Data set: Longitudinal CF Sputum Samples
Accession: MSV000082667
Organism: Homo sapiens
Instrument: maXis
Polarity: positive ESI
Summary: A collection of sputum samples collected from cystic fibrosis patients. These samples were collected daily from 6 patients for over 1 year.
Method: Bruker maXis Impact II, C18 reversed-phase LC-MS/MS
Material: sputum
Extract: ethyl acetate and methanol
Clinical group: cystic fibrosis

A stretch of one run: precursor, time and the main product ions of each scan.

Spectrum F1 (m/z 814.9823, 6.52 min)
145.048 2
154.049 2
168.066 4
184.073 100
184.115 3
185.081 7
198.046 3
204.089 5
207.999 13
265.270 3
274.090 18
275.095 4
292.104 7
337.276 4
339.289 6
366.137 18
500.271 2
522.259 2
606.567 4
627.533 6
628.533 3
628.589 3
629.549 4
630.614 9
631.561 17
632.553 3
658.232 2
670.608 2
748.628 2
751.921 2
795.684 2
803.360 2
811.613 4
812.546 17
812.602 7
812.660 5

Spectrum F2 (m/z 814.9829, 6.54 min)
104.108 2
168.063 4
184.073 100
184.108 3
185.075 6
186.074 4
189.132 2
204.085 7
207.995 9
232.087 2
265.272 2
274.089 10
292.102 11
293.114 3
337.272 3
339.292 3
366.135 12
462.291 2
474.363 3
612.610 2
627.537 6
628.525 2
629.552 5
630.554 3
630.613 4
631.549 5
631.578 5
632.574 2
657.242 4
725.502 2
728.944 2
811.602 5
812.438 2
812.536 8
812.612 4
812.665 2

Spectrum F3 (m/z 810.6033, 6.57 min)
110.073 2
127.037 2
146.984 2
157.156 2
184.073 100
185.075 8
186.085 2
204.087 3
207.997 27
264.271 6
269.128 2
274.090 2
312.238 2
337.273 15
338.279 3
339.285 2
361.271 4
362.272 2
363.288 3
474.374 3
542.331 2
546.325 2
593.799 2
600.324 2
604.547 2
606.559 2
625.516 2
627.517 2
630.616 2
669.620 2
670.620 2
672.693 2
694.603 2
725.495 2
792.673 2
808.530 2

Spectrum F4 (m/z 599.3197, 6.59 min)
86.095 13
101.069 9
120.086 7
121.063 9
121.100 6
127.108 6
129.103 7
137.052 7
149.129 7
153.131 7
196.964 7
198.053 10
198.979 6
209.055 8
218.117 8
232.978 7
240.231 6
248.249 11
253.225 7
255.012 7
265.108 8
265.263 10
271.088 9
272.121 7
283.103 7
285.031 10
323.160 8
339.288 100
340.309 25
352.196 10
354.310 8
491.287 7
505.183 7
505.859 8
543.224 8
581.388 6

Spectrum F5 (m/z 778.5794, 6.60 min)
98.069 11
109.102 10
123.112 9
140.067 12
161.131 10
183.208 9
184.072 100
185.071 28
215.132 9
215.176 13
282.279 14
284.187 10
297.151 9
307.297 13
337.267 18
359.252 14
361.273 19
363.292 9
387.283 30
389.307 40
390.315 9
392.288 19
414.760 9
419.306 9
464.212 9
479.354 11
521.788 10
563.362 9
577.308 17
591.564 33
597.295 9
605.543 13
620.597 14
634.341 9
639.558 11
640.584 11

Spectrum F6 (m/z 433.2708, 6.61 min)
84.081 7
99.025 6
109.103 5
113.040 6
116.017 17
116.071 6
133.066 18
141.086 6
144.015 6
151.071 5
162.020 20
164.993 5
166.157 6
176.923 5
180.030 5
180.959 6
195.967 7
211.978 6
226.253 28
227.254 5
231.985 5
241.971 5
263.239 10
264.155 5
264.264 7
267.215 9
284.241 100
285.223 6
285.247 7
286.264 8
303.076 7
312.254 6
330.244 9
354.265 5
365.191 5
387.268 15

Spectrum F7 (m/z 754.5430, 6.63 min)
87.055 3
147.114 2
149.131 1
172.068 1
184.073 4
200.141 2
242.185 2
260.195 12
261.202 1
268.225 7
269.226 2
307.303 1
313.272 5
337.275 5
338.277 1
339.288 3
340.296 1
361.271 6
362.278 2
363.288 2
364.294 1
373.280 4
382.270 31
383.272 6
389.305 4
450.334 2
467.360 9
468.361 2
487.316 1
495.356 12
496.356 5
608.433 2
611.534 2
613.552 4
615.566 1
754.541 100

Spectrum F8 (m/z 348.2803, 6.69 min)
85.066 5
102.092 16
109.101 6
111.084 6
123.117 14
124.121 9
128.110 8
129.097 6
135.078 9
137.131 9
140.144 17
159.105 8
162.075 18
171.063 5
184.127 7
184.165 8
184.181 7
185.009 6
193.086 6
202.105 64
203.117 11
203.142 7
204.115 7
207.133 7
255.231 100
256.233 13
298.231 6
298.734 6
302.196 13
303.195 7
312.289 88
313.295 18
324.220 21
331.065 5
341.244 21
346.310 7

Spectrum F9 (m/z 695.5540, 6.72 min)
128.109 5
162.078 6
184.074 25
184.172 13
186.120 4
202.104 11
209.080 3
213.164 4
243.175 4
251.039 4
255.218 5
266.289 3
284.297 8
286.153 4
295.123 4
302.195 25
303.199 8
312.287 83
313.293 25
324.227 4
338.305 4
339.315 9
341.299 4
368.322 4
369.241 5
437.190 19
457.218 4
467.345 5
484.243 4
555.437 5
595.469 25
596.463 14
597.459 3
638.401 5
693.619 4
695.556 100

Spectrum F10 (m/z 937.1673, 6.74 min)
219.131 23
244.127 21
347.237 10
378.100 7
397.271 8
454.292 100
455.292 21
456.296 10
462.253 11
462.289 8
463.216 9
476.283 18
480.309 36
480.462 8
481.303 19
483.381 7
513.250 11
535.291 7
593.775 14
685.860 11
718.896 10
790.431 10
792.901 8
805.463 8
814.899 8
834.454 7
857.434 9
861.530 8
864.126 15
887.796 8
893.134 10
893.471 13
893.807 10
894.139 8
895.168 8
937.158 13

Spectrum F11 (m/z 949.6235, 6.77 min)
104.106 3
184.076 5
247.114 1
264.270 2
337.270 1
454.292 2
459.245 1
478.333 1
479.325 2
496.337 100
497.342 30
498.342 4
518.321 11
519.318 2
604.599 3
605.606 3
699.225 1

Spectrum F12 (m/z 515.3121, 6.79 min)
81.079 2
86.117 1
104.107 34
105.109 2
121.099 1
146.981 3
166.040 2
181.082 1
182.042 1
198.968 1
209.075 1
231.102 1
239.086 1
240.090 2
271.110 1
313.272 8
322.953 1
325.271 2
326.276 1
359.681 2
415.222 2
437.187 1
449.198 2
459.246 100
459.308 3
459.353 2
460.249 9
475.213 2
478.332 9
479.323 2
482.246 1
485.666 1
485.776 4
486.282 5
496.271 2
515.308 14

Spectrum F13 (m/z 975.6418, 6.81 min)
86.097 1
184.073 5
229.157 1
262.254 2
264.269 22
265.272 6
266.277 1
282.278 2
339.307 1
459.243 1
478.330 3
479.337 2
496.338 100
497.340 23
498.343 4
502.296 1
515.308 1
518.325 5
601.621 1
612.604 5
613.612 3
614.611 3
615.638 1
630.619 38
631.618 19
632.626 6
633.621 2
635.316 1
715.394 1
793.671 2
954.724 9
955.732 7
956.725 4
957.741 1
972.724 1

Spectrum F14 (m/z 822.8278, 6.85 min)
157.133 3
184.073 100
185.075 7
269.110 5
274.095 4
302.305 10
339.288 3
361.276 3
366.136 4
367.147 3
406.165 4
480.301 3
518.320 4
522.354 81
523.357 20
524.296 8
524.358 6
544.334 22
545.338 6
546.340 3
577.519 4
604.368 4
629.553 3
631.565 7
632.571 4
633.577 3
660.913 3
814.683 4
815.711 7
816.640 4
816.702 7
817.698 4
818.591 3
819.597 3
820.537 3
820.620 15

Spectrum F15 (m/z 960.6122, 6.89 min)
216.061 2
308.293 2
339.288 30
340.292 6
341.294 1
419.254 4
462.297 17
463.301 6
480.307 100
481.310 27
482.314 4
482.359 2

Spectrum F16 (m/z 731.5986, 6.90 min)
95.085 1
104.110 1
111.080 1
164.157 1
177.165 1
184.072 100
185.075 3
264.241 1
265.249 3
294.313 3
307.296 5
308.297 1
314.276 1
337.273 11
338.277 4
339.288 32
340.290 7
390.276 1
392.294 5
393.293 2
587.547 1
589.557 4
590.559 2
591.569 4
592.570 2
695.581 1
731.597 2

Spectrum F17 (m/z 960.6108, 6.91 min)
104.106 2
216.060 2
308.290 2
339.288 39
340.290 10
341.291 1
419.254 4
462.297 23
463.299 7
480.307 100
481.308 29
482.358 67
482.454 1
483.361 15
484.363 2
504.344 1
522.352 2

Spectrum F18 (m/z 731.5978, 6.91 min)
97.103 2
109.101 2
123.118 2
135.115 1
149.131 1
153.126 3
184.073 100
184.107 1
185.076 4
247.238 2
294.309 2
307.300 2
308.303 2
309.303 1
337.272 11
338.275 5
339.289 43
340.291 9
341.289 1
367.315 1
390.279 2
392.290 4
393.292 3
482.355 2
504.299 1
589.549 3
591.564 3
592.570 2

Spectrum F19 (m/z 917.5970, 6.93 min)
104.108 10
184.073 2
198.050 1
266.286 2
284.302 2
339.289 22
340.290 7
395.253 1
419.248 2
420.288 1
438.296 24
439.300 8
440.224 1
462.295 9
463.299 2
480.306 40
481.310 10
482.358 100
483.362 20
484.362 3
485.268 1
504.345 2
522.352 3
523.362 2
544.334 7
544.424 1
545.336 1
588.221 1

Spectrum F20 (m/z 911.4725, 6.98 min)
184.062 6
212.103 7
216.095 5
233.159 6
313.167 5
366.138 10
460.308 6
480.342 27
482.265 6
502.319 5
504.339 14
518.319 7
522.354 10
571.284 5
605.536 6
613.849 5
631.561 6
642.380 5
651.522 6
653.553 11
722.384 6
732.495 6
737.363 6
754.608 6
776.925 5
782.936 8
798.406 8
811.951 6
850.581 5
856.465 5
863.288 6
865.359 6
868.938 5
909.287 5
909.548 28
911.473 100

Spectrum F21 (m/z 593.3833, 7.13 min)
86.096 13
129.098 16
147.113 54
183.109 16
184.075 11
195.064 11
200.139 30
211.204 25
228.135 28
229.156 14
233.116 12
260.195 15
268.231 67
269.230 22
285.149 30
355.112 11
365.140 11
382.267 61
383.274 13
398.237 21
399.089 12
404.227 14
415.305 10
416.748 10
432.222 38
432.325 10
443.249 10
450.331 40
467.355 20
468.352 13
495.375 15
496.355 26
544.346 100
545.347 13
569.229 10
591.374 10

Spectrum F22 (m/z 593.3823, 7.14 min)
123.044 11
129.102 17
139.079 14
141.137 12
200.143 41
201.147 12
211.208 23
231.026 11
240.129 18
240.234 22
260.196 17
268.228 100
285.154 19
313.118 10
373.278 20
382.271 76
383.270 35
398.339 10
404.228 12
430.258 11
432.224 22
450.294 10
450.327 16
461.300 15
467.353 43
490.860 11
495.351 37
496.354 13
517.319 14
519.627 11
544.348 70
545.344 15
546.349 19
577.136 12
584.374 12
585.899 12

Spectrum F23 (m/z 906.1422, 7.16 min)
184.075 26
186.076 7
243.126 5
261.041 6
358.181 11
444.807 5
452.315 23
453.316 15
464.323 9
496.222 6
496.361 8
508.376 23
530.353 8
583.332 5
591.811 6
611.431 7
621.279 8
625.524 8
627.531 57
628.548 27
629.542 20
630.541 7
676.358 5
716.638 8
732.655 5
758.370 6
824.036 5
835.548 7
844.163 8
844.488 6
845.149 6
849.180 9
870.372 6
891.820 6
900.508 8
906.141 100

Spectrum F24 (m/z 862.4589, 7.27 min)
135.117 6
183.153 7
184.074 34
265.114 5
265.252 10
340.149 5
425.210 6
457.211 7
473.370 5
490.333 11
520.506 21
521.506 7
533.272 7
539.290 10
600.509 8
601.515 29
603.531 69
604.540 34
605.544 100
606.543 30
679.426 6
718.622 7
724.357 6
738.384 7
768.582 7
770.748 7
772.381 5
794.932 6
797.979 5
845.619 11
857.480 6
858.627 8
858.717 13
860.409 8
860.733 10
862.457 56

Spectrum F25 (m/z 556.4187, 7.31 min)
101.021 2
102.092 11
112.046 2
119.087 2
123.042 2
123.117 17
124.997 2
129.113 3
133.061 2
154.156 2
161.010 2
165.086 2
181.082 2
195.113 2
202.110 2
215.999 2
233.078 2
255.229 31
256.235 5
257.099 2
272.256 3
307.341 2
312.287 100
313.291 15
314.291 2
325.169 2
326.164 2
330.221 2
337.790 2
338.298 6
339.303 2
343.206 2
447.966 2
477.231 2
497.301 3
556.421 15

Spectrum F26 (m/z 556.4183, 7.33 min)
101.021 3
102.092 14
111.117 2
121.100 3
123.118 24
129.103 3
135.001 3
136.121 3
145.047 6
154.938 3
163.060 3
165.060 2
185.078 3
189.008 2
192.072 2
255.075 3
255.232 47
256.232 10
269.103 2
279.194 3
294.283 3
294.318 2
299.057 3
312.247 4
312.288 100
313.293 22
314.296 2
327.136 4
329.154 3
329.218 2
338.303 5
366.076 2
464.345 3
494.274 2
554.243 3
556.416 16

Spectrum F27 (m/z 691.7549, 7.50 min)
154.056 4
155.008 5
184.073 100
186.083 5
211.203 4
237.212 4
253.125 5
255.125 4
265.250 5
268.227 11
333.235 3
335.008 3
341.298 4
365.202 5
373.922 5
382.268 5
403.195 4
404.791 4
406.976 4
408.193 3
434.327 4
452.280 4
467.361 6
473.321 4
495.356 9
549.486 9
552.521 5
554.611 5
574.840 3
613.284 4
616.008 5
664.277 4
689.909 5
690.045 5
691.754 3

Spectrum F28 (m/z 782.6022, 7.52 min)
86.098 2
121.098 3
137.131 2
146.980 3
147.116 2
155.013 2
184.073 100
185.075 5
201.161 2
203.180 2
311.257 2
330.283 2
337.273 15
339.290 14
361.279 3
362.281 2
363.286 4
365.297 2
366.308 2
387.290 3
389.300 6
390.279 1
391.310 2
394.339 2
400.350 2
420.319 3
446.341 4
447.342 2
448.357 2
599.501 2
639.566 2
640.573 2
641.588 2
643.598 2
644.597 2
780.587 2

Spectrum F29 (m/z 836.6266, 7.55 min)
113.135 4
123.080 3
143.084 3
184.073 100
185.076 11
186.074 3
257.226 3
267.271 4
270.235 4
313.273 3
337.277 4
361.272 10
363.289 5
387.213 4
387.287 4
389.295 4
474.362 4
481.182 3
550.434 3
575.515 5
576.511 7
577.524 6
578.534 4
579.534 3
623.433 3
653.540 4
653.581 4
655.563 6
688.401 3
695.629 6
696.654 4
732.415 3
749.390 3
778.622 4
793.460 4
834.626 4

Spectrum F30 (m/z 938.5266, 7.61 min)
86.098 13
124.084 9
171.109 7
198.050 16
270.143 7
281.133 9
314.330 7
366.141 9
401.118 7
408.288 21
449.333 8
450.320 10
466.327 31
467.335 11
468.341 11
469.338 10
490.335 8
492.236 6
505.309 10
510.384 16
511.390 10
519.269 7
533.368 13
547.645 7
576.319 9
591.565 7
599.300 7
643.418 6
712.456 6
727.878 8
748.488 7
876.093 6
918.708 9
925.855 8
936.577 7
938.531 100

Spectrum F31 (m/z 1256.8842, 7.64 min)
184.072 8
264.259 4
366.132 3
466.331 100
467.335 15
508.376 6
510.388 27
511.391 6
532.369 11
604.525 6
605.549 58
606.553 12
656.553 3
697.440 3
744.590 13
745.600 6
746.610 3
766.547 3
782.575 4
786.605 14
787.603 5
788.531 4
788.621 13
789.614 15
790.556 12
791.555 11
792.564 3
794.598 5
796.627 4
810.590 4
811.852 3
819.579 4
832.633 4
1251.954 4
1253.961 9
1254.989 11

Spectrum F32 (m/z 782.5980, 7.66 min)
95.084 1
107.085 1
125.007 1
129.052 1
133.101 2
184.073 100
271.238 2
307.296 2
312.325 2
313.279 3
337.269 9
338.275 4
339.287 13
340.286 3
361.270 3
361.347 2
363.363 2
365.298 2
388.291 1
389.300 6
390.311 1
391.320 2
392.292 1
408.296 1
420.327 3
426.356 2
446.333 4
466.337 1
530.379 1
599.500 3
601.516 2
640.575 1
641.584 5
643.607 3
644.592 1
723.489 3

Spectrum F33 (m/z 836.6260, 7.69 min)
111.115 5
133.098 5
135.115 3
139.112 3
184.073 100
185.076 6
185.131 3
208.011 3
211.097 3
220.104 3
337.276 9
343.341 3
361.272 12
363.290 4
389.295 4
390.309 5
465.231 3
474.377 4
500.372 3
575.494 8
576.501 4
577.520 5
578.520 11
579.545 3
580.525 3
651.543 3
653.546 5
655.573 4
693.629 4
695.625 4
725.938 3
748.486 3
776.585 3
779.875 4
834.491 3
836.614 9

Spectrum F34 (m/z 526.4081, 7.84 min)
84.081 3
93.070 2
95.088 2
102.091 10
106.055 1
115.038 3
123.115 10
124.119 2
128.107 2
184.071 3
211.203 1
255.230 44
256.234 10
258.171 1
261.152 1
267.126 1
272.258 1
312.288 100
313.293 20
314.297 3
338.304 7
339.309 3
341.308 2
394.360 1
526.411 8

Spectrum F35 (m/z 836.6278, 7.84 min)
83.048 3
151.070 3
184.073 100
185.077 8
186.075 3
204.084 6
207.999 3
211.095 3
239.249 2
341.312 2
361.270 17
362.281 3
363.293 7
389.307 6
446.334 3
474.371 5
476.366 2
493.350 2
533.341 3
548.403 3
575.506 12
576.511 6
577.512 6
578.522 3
631.844 2
651.530 6
653.540 11
654.552 2
679.683 2
695.628 8
696.639 5
833.712 3
834.526 3
834.608 3
834.709 4
836.616 15

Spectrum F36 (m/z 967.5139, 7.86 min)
120.078 38
237.124 100
238.127 25
384.195 13
441.205 16
492.375 13
504.183 17
555.255 20
556.258 14
577.242 23
630.618 30
650.843 13
683.322 12
685.852 15
704.293 25
705.288 25
706.290 22
791.921 19
805.366 19
806.377 16
833.472 16
888.486 18
888.816 17
889.997 15
890.481 36
890.994 20
903.420 23
954.715 17
955.536 23
956.030 17
960.200 17
960.505 15
961.511 19
961.841 14
963.555 13
967.518 58

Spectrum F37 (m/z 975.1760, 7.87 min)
184.074 4
237.130 6
258.112 4
264.269 13
504.172 6
577.221 4
605.230 6
612.603 20
630.616 100
631.620 52
632.632 14
648.630 12
649.537 4
649.628 13
650.639 4
686.290 6
704.287 12
705.286 9
783.578 6
853.960 4
891.129 6
893.177 4
894.456 4
954.727 35
954.906 4
955.723 29
956.726 7
957.743 7
967.516 5
972.500 16
972.732 7
972.851 17
973.169 21
973.246 4
973.494 17
975.164 6

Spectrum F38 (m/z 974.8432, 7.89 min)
216.057 3
237.121 10
238.124 3
464.327 3
469.161 3
504.178 8
504.313 3
555.245 4
585.304 3
605.212 6
612.597 7
630.618 100
631.623 48
631.689 5
632.621 18
632.686 3
648.628 13
649.629 13
650.631 4
686.282 6
702.564 4
704.284 6
704.706 3
853.935 3
954.716 41
955.727 18
956.745 11
957.728 4
958.740 3
961.161 3
967.511 3
971.561 3
972.500 6
972.720 4
972.827 19
973.174 19

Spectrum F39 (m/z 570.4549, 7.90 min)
89.061 6
97.066 9
107.083 7
123.081 7
137.056 5
140.067 6
173.081 6
177.109 6
181.024 5
181.096 53
182.102 11
203.108 6
203.155 5
205.121 11
219.172 19
221.135 5
223.111 6
237.160 100
238.167 9
255.114 5
269.133 5
284.266 7
293.224 11
311.148 7
319.183 5
329.148 31
330.149 15
348.227 6
371.222 6
385.209 34
386.211 7
441.278 29
451.265 6
471.397 6
483.714 6
497.335 6

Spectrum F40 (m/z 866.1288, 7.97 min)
109.103 6
123.078 7
142.090 6
184.073 12
270.228 5
375.197 7
409.204 5
423.180 5
435.388 7
451.167 8
474.229 5
497.245 7
560.805 5
600.542 5
601.522 9
602.511 10
603.533 97
604.537 51
605.550 100
605.810 6
606.550 54
607.546 13
608.610 5
635.191 7
678.601 5
690.310 8
703.244 5
714.854 5
733.945 5
766.559 6
770.600 6
850.998 6
855.655 7
862.627 12
863.453 5
866.137 67
